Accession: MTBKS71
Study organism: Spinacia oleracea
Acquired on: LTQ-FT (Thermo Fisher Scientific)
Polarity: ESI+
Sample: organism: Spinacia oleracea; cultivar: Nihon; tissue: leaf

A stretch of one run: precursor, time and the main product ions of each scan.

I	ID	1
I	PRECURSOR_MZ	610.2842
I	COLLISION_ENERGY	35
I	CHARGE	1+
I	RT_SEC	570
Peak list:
448.1334  100
397.1574  94
449.2560  28
398.2721  28
577.1937  25
195.1105  18
436.1450  13
365.1791  12
578.1673  11
236.2113  10
368.1126  9
366.2023  4
174.1782  4
437.1479  3

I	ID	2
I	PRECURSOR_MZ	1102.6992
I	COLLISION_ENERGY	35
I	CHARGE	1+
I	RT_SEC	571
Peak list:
666.2039  100
665.2065  83
1084.6027  36
648.2783  33
1044.0999  29
647.2982  15
486.2162  15
485.4495  13
892.3406  10
971.3181  9
608.2385  7
598.2391  7
487.2725  6
893.2413  6

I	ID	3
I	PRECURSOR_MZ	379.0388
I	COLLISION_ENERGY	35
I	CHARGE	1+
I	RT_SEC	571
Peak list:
310.9149  100
309.9475  60

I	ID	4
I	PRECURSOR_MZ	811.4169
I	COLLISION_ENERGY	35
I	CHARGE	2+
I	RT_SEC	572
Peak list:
736.5433  100
680.0693  64
666.0530  22
1164.4540  19
722.5742  18
737.4293  15
788.0773  14
1165.4746  13
1221.4116  11
1222.5007  10
1065.3674  8
680.8852  8
793.4459  8
1066.3805  6

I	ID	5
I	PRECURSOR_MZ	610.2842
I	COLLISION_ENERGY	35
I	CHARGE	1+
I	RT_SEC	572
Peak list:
448.1749  100
397.1874  94
449.1520  26
398.2161  24
577.2422  23
195.0732  18
365.1603  14
436.0614  13
368.1884  11
236.1458  10
578.2083  8
224.1447  4
366.2042  4
174.1189  3

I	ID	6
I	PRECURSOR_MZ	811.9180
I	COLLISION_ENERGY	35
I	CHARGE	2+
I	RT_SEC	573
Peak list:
736.7507  100
680.2003  63
737.4185  33
681.0186  32
1165.4929  24
666.6019  20
788.4368  20
722.7882  17
1222.4865  12
1166.4855  10
665.9434  10
1066.4307  9
1164.4609  9
728.0666  9

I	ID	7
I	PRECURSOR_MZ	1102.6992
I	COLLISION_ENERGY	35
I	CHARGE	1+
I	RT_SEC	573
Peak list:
666.3206  100
665.2296  66
1044.2697  39
486.3275  26
1084.7015  20
648.2893  20
485.3631  17
1084.0811  14
647.2294  13
892.1426  10
608.1998  9
505.2363  9
989.2225  9
893.2617  8

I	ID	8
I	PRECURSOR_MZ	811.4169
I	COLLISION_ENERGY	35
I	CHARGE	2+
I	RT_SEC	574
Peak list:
736.5981  100
680.0156  71
666.0745  27
722.6799  21
737.4453  21
1164.5743  20
788.0734  16
680.9079  14
1165.4934  13
1221.3949  10
727.9787  10
1222.4541  9
793.2095  9
1065.4434  9

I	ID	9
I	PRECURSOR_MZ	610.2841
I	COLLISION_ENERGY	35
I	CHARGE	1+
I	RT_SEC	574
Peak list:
397.2056  100
448.1743  100
398.2709  26
577.2069  26
449.1348  22
195.1349  21
365.2173  15
368.1705  12
436.1503  12
236.2452  11
578.2997  9
366.2721  5
592.3300  4
174.1658  3

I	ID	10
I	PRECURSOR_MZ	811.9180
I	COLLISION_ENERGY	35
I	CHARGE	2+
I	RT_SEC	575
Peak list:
736.7192  100
680.5307  62
737.4772  50
1165.5006  26
679.9180  24
666.1695  21
722.8097  21
788.4993  21
1222.4443  15
1164.4700  11
1166.4581  11
793.9693  10
666.9711  10
1066.4011  10

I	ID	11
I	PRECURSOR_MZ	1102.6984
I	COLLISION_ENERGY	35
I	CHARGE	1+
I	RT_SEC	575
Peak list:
666.2253  100
665.2560  73
1084.4474  32
648.3146  31
1044.2849  30
486.1940  27
647.2545  20
485.2207  17
608.1992  15
893.4567  12
504.2675  11
892.4707  7
989.2712  6
339.1360  6

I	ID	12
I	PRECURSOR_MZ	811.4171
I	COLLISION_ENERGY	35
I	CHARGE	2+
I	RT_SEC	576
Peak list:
736.5847  100
680.0836  71
737.3848  23
666.0886  20
1164.4219  17
722.6520  17
1165.4272  16
681.0085  13
1221.4952  12
788.6241  11
793.1260  9
1222.4725  8
1066.4014  7
787.9444  7
